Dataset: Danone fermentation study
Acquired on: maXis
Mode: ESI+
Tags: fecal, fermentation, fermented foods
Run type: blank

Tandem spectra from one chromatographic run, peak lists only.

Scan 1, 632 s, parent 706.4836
[87.044,8]; [117.091,5]; [175.132,5]; [365.136,30]; [366.142,4]; [703.819,8]; [704.151,10]; [704.496,11]; [704.830,9]; [706.485,100].

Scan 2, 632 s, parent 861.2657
[438.293,8]; [525.356,8]; [802.886,12]; [803.220,13]; [803.564,15]; [857.674,22]; [858.666,10]; [859.281,24]; [859.619,19]; [861.264,100].

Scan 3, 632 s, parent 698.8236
[81.032,40]; [87.044,100]; [117.090,29]; [175.135,29]; [200.121,25]; [233.175,40]; [247.828,32]; [559.517,87]; [560.533,31]; [696.464,52].

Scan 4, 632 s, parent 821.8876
[200.118,14]; [802.886,36]; [803.226,43]; [803.560,28]; [803.876,16]; [818.578,26]; [819.900,35]; [820.227,18]; [820.271,18]; [821.891,100].

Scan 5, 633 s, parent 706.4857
[87.044,6]; [117.090,6]; [325.218,4]; [365.136,32]; [366.139,5]; [703.817,6]; [704.147,8]; [704.488,9]; [704.829,13]; [706.484,100].

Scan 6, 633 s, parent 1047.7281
[87.045,11]; [117.091,5]; [313.203,4]; [1023.690,7]; [1024.713,4]; [1044.233,12]; [1044.737,14]; [1045.251,22]; [1045.748,20]; [1047.726,100].

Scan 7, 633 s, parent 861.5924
[525.352,8]; [554.381,7]; [803.218,17]; [803.560,14]; [857.668,20]; [858.674,11]; [859.276,26]; [859.612,32]; [859.953,9]; [861.597,100].

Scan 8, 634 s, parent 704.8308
[87.043,23]; [117.088,11]; [175.133,15]; [215.146,13]; [313.197,14]; [365.136,100]; [366.139,16]; [447.293,15]; [702.505,12]; [704.835,29].

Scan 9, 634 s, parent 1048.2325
[87.045,10]; [1023.706,5]; [1024.206,5]; [1044.232,6]; [1044.726,14]; [1045.241,12]; [1045.747,13]; [1046.257,10]; [1046.699,77]; [1048.226,100].

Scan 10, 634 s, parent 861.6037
[802.886,8]; [803.223,8]; [803.550,8]; [853.590,5]; [857.671,10]; [858.660,12]; [859.284,14]; [859.611,26]; [859.953,24]; [861.601,100].

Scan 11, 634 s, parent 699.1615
[87.044,100]; [117.090,74]; [175.132,52]; [186.126,52]; [233.175,44]; [337.108,57]; [389.251,39]; [409.274,76]; [560.521,54]; [679.462,36].

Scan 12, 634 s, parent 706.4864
[87.045,4]; [117.090,7]; [186.123,5]; [365.138,25]; [366.139,8]; [679.463,4]; [704.146,7]; [704.493,13]; [704.839,8]; [706.485,100].
